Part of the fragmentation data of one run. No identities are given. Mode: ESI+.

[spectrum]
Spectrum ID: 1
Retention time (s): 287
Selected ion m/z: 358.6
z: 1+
mz	height
87.1	29
89.1	55
103.1	100
114.2	9
131.2	15
133.2	56
147.2	10
163.3	7
173.1	5
173.6	6
175.3	7
177.3	9
228.4	6
231.1	10
235.4	10
249.1	8
253.2	6
294.2	6
295.5	6
341.5	47
342.5	9
358.6	22

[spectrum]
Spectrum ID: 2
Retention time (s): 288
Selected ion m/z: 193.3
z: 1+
mz	height
57.1	5
59.1	100
83.1	4
87.1	3
91.1	3
94.3	3
100.1	4
101.1	6
104.9	3
106.1	4
108.1	27
111.1	5
112.1	5
114.6	3
128.1	7
129.1	19
135.2	4
152.1	6
173.5	3
190.3	3
193.3	3
193.3	3

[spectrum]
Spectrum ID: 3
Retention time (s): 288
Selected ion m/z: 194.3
mz	height
58.1	26
59.1	7
71.0	7
71.0	3
92.6	3
102.1	7
107.1	5
107.2	14
109.1	4
110.1	6
112.1	9
112.1	6
130.1	4
130.1	18
135.2	100
140.9	3
148.2	5
149.2	9
153.2	4
173.5	7
176.2	3
194.3	99

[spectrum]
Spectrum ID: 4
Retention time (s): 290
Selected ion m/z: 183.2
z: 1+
mz	height
57.0	18
60.0	10
65.1	4
71.1	4
73.0	23
81.2	4
91.0	10
95.2	9
99.1	6
114.1	100
119.1	36
123.2	17
132.1	63
142.1	11
142.1	16
145.8	4
155.1	13
160.1	19
173.5	14
173.5	6
183.3	10
183.4	13

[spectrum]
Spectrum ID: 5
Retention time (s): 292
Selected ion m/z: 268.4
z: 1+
mz	height
59.1	22
69.1	5
87.1	96
89.1	100
103.2	11
131.2	55
133.2	37
158.7	4
165.3	11
167.1	4
170.6	5
173.5	15
175.3	31
177.3	28
198.0	4
205.2	10
223.3	4
239.4	12
248.7	4
251.4	26
265.2	4
268.4	18

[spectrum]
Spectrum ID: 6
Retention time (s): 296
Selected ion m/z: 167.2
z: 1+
mz	height
57.0	10
75.1	3
85.0	100
103.1	26
121.1	11
126.1	9
144.1	8

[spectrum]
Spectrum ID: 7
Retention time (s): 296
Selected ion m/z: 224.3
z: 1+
mz	height
57.0	5
58.1	17
60.1	8
73.0	4
77.1	2
79.1	17
91.0	2
91.1	11
93.2	59
95.1	4
98.1	5
114.1	72
119.2	6
121.2	26
132.1	12
138.1	3
142.1	39
156.1	4
160.1	15
165.2	44
183.2	3
224.4	100

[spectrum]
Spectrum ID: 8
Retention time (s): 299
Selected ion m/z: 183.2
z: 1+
mz	height
57.0	10
60.0	9
60.4	4
73.0	23
91.0	8
95.2	12
97.2	6
114.1	100
119.1	43
123.2	18
132.1	45
137.2	6
142.1	13
142.1	18
155.1	10
160.1	13
165.3	6
173.5	7
173.5	5
183.2	5
183.3	8
183.4	12

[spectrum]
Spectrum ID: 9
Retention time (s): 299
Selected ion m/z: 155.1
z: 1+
mz	height
56.1	5
59.8	6
66.9	6
71.9	7
73.0	64
73.1	55
77.5	5
79.4	5
81.2	6
83.2	6
91.0	5
91.0	41
95.1	9
109.2	7
114.1	60
114.2	33
127.2	6
132.1	10
135.9	6
155.3	100

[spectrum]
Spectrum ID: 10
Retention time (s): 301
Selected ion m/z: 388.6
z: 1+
mz	height
87.1	3
89.1	100
90.2	3
133.2	65
134.2	3
177.3	23
221.4	4
239.4	2
283.5	5
327.5	4
371.6	58
372.6	12
388.6	2

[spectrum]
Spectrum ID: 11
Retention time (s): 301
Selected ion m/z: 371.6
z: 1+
mz	height
71.2	9
89.1	100
101.2	15
109.4	5
111.2	18
114.2	9
129.2	32
133.2	70
134.2	6
134.8	6
147.2	30
173.5	26
173.5	9
177.3	19
198.8	6
227.4	12
266.2	6
371.6	14

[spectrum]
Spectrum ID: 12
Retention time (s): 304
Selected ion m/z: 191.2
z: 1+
mz	height
61.3	4
83.8	4
97.5	5
99.4	5
106.1	100
111.2	4
111.6	4
113.7	4
120.9	5
150.1	21
168.1	18
173.5	14
191.3	7

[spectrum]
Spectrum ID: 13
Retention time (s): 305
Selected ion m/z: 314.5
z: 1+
mz	height
59.1	76
60.7	5
66.3	5
66.8	6
74.2	6
89.1	63
103.2	90
105.1	16
129.3	6
133.2	45
147.2	25
149.2	100
173.5	11
173.5	26
177.3	8
223.3	14
246.9	6
250.2	6
251.2	7
279.5	13
297.5	62

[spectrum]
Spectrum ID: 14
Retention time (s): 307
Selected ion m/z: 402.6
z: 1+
mz	height
87.1	30
89.1	71
103.1	100
103.2	5
117.9	4
131.2	15
133.2	53
147.2	13
173.5	25
175.3	7
177.3	14
184.1	3
191.3	6
207.3	6
235.4	8
296.2	4
307.7	4
339.5	10
385.6	52
386.6	13
402.6	8

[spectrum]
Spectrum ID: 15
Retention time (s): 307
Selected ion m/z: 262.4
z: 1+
mz	height
69.1	12
78.3	5
81.1	5
86.2	10
96.0	5
100.9	5
111.5	5
115.6	4
122.6	5
149.2	12
173.5	9
174.2	5
182.1	5
183.7	5
195.1	5
199.3	10
202.3	21
217.3	39
220.3	21
234.4	19
262.4	100
262.5	15

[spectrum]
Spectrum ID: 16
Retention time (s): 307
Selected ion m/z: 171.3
mz	height
51.2	5
54.7	5
55.1	29
57.1	6
72.0	7
72.1	98
78.3	6
83.2	27
85.7	5
89.0	8
89.2	76
97.1	6
108.1	8
111.4	6
130.1	10
130.3	6
131.1	22
146.8	8
149.1	6
171.2	6
171.3	6
171.3	100

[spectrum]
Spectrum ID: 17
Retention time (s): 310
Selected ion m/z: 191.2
mz	height
51.1	4
54.5	4
55.0	4
77.8	5
83.1	4
84.8	4
91.1	4
94.6	4
102.2	4
106.1	100
107.8	4
113.9	4
150.1	17
150.2	6
168.1	21
172.3	4
173.5	13
173.5	7
191.2	6
191.3	4
191.3	4
191.3	4

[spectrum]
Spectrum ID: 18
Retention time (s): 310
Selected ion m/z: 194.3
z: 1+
mz	height
58.1	25
71.0	5
71.0	5
84.1	3
89.1	3
102.1	7
107.1	5
107.2	11
109.1	4
110.1	7
112.1	12
112.1	10
112.1	4
130.1	3
130.1	18
130.2	4
135.2	93
149.2	5
154.1	3
173.5	5
194.3	100
194.3	2

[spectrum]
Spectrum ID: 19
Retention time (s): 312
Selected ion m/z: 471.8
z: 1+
mz	height
76.6	3
87.7	3
102.9	3
114.2	7
156.0	3
173.5	20
209.4	6
223.1	3
227.4	4
228.4	8
245.4	7
275.1	3
301.3	3
318.5	3
322.6	4
339.6	3
341.6	6
358.6	9
417.3	3
453.8	5
454.8	7
471.8	100

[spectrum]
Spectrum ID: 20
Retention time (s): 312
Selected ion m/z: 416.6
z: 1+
mz	height
87.1	12
89.1	8
103.1	100
103.2	11
122.8	6
129.5	6
133.2	7
144.9	7
147.2	15
165.6	6
172.8	7
173.5	38
185.3	6
190.6	6
205.0	6
226.1	6
235.4	12
241.8	7
353.5	19
357.3	7
399.6	13
416.6	7

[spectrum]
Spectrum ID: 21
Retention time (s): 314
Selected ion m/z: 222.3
mz	height
56.5	4
58.1	52
59.1	7
67.6	4
80.1	4
91.1	33
107.2	5
112.1	16
113.1	5
118.2	10
119.2	47
130.1	11
135.2	23
140.1	10
158.1	9
163.2	19
163.2	7
173.5	8
178.3	43
220.5	4
222.3	100
222.4	8

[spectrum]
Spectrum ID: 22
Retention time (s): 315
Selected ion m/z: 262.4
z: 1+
mz	height
69.1	41
70.1	14
86.2	28
87.2	14
149.2	12
150.2	20
151.2	9
173.1	17
173.5	14
173.5	46
191.2	12
196.2	7
201.3	10
203.3	16
204.3	30
217.3	16
218.3	15
218.3	11
219.3	100
221.3	14
222.3	46
236.4	28

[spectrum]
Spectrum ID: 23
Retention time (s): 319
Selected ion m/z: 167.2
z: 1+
mz	height
57.0	8
85.0	100
103.1	22
107.2	2
121.1	10
126.1	11
144.1	8
167.3	2

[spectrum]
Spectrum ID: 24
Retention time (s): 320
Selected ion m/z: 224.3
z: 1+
mz	height
57.0	6
58.1	18
60.1	10
73.0	6
79.1	18
91.0	3
91.1	12
93.2	67
95.1	5
98.1	7
114.1	67
119.2	5
121.2	25
132.1	12
142.1	35
155.1	3
156.1	3
160.1	17
165.2	44
178.1	2
183.2	2
224.4	100

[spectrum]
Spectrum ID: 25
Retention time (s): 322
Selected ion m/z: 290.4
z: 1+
mz	height
82.1	8
93.2	2
105.1	21
119.2	4
124.2	3
150.2	5
168.3	100
169.3	3
173.5	2
272.4	4
290.4	82

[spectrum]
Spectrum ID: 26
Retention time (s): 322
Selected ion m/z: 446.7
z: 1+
mz	height
86.0	3
87.1	31
89.1	62
103.1	100
131.2	12
133.2	54
134.2	4
146.8	3
147.2	14
173.5	9
175.3	7
177.3	16
191.3	6
207.3	5
221.4	4
235.4	10
383.6	8
385.6	5
411.6	5
429.7	65
430.7	14
446.7	9

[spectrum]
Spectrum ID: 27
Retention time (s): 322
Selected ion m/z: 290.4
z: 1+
mz	height
61.6	5
63.9	5
82.1	9
89.2	5
93.2	7
105.1	36
106.1	15
151.2	8
168.3	99
169.3	100
173.5	24
174.1	6
176.0	5
204.3	10
232.3	34
250.3	17
251.3	19
267.3	5
269.2	5
273.4	7
284.4	5
285.5	5

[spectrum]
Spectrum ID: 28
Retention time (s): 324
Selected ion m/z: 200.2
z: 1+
mz	height
56.0	49
72.0	2
73.0	10
74.0	3
90.0	3
91.0	11
92.0	3
97.1	30
108.1	10
114.1	3
115.1	100
118.1	2
118.1	5
126.1	5
129.1	8
136.1	34
138.1	8
148.3	2
154.1	8
159.1	32
173.5	4
177.1	4

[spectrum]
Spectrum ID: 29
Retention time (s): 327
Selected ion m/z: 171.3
mz	height
50.3	5
55.1	29
57.1	7
72.1	88
72.5	5
83.2	30
89.0	9
89.2	65
97.1	11
107.1	9
108.1	11
116.2	6
120.7	5
130.1	5
131.1	16
148.2	7
149.1	7
164.1	4
171.3	100

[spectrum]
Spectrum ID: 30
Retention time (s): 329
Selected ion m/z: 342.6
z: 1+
mz	height
60.1	7
63.7	6
64.5	7
66.3	5
82.7	7
83.1	6
83.8	6
87.1	100
89.1	9
89.9	7
138.2	7
147.4	7
163.2	11
173.5	13
181.4	6
196.5	6
199.0	6
238.1	15
325.5	7

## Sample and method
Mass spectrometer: Orbitrap ID-X
Sample: run type: blank; method: Orbitrap ID-X, positive mode, MS2
Dataset: DOM Interlab-LCMS 2021 - lab13
Tags: DOM, Interlab study
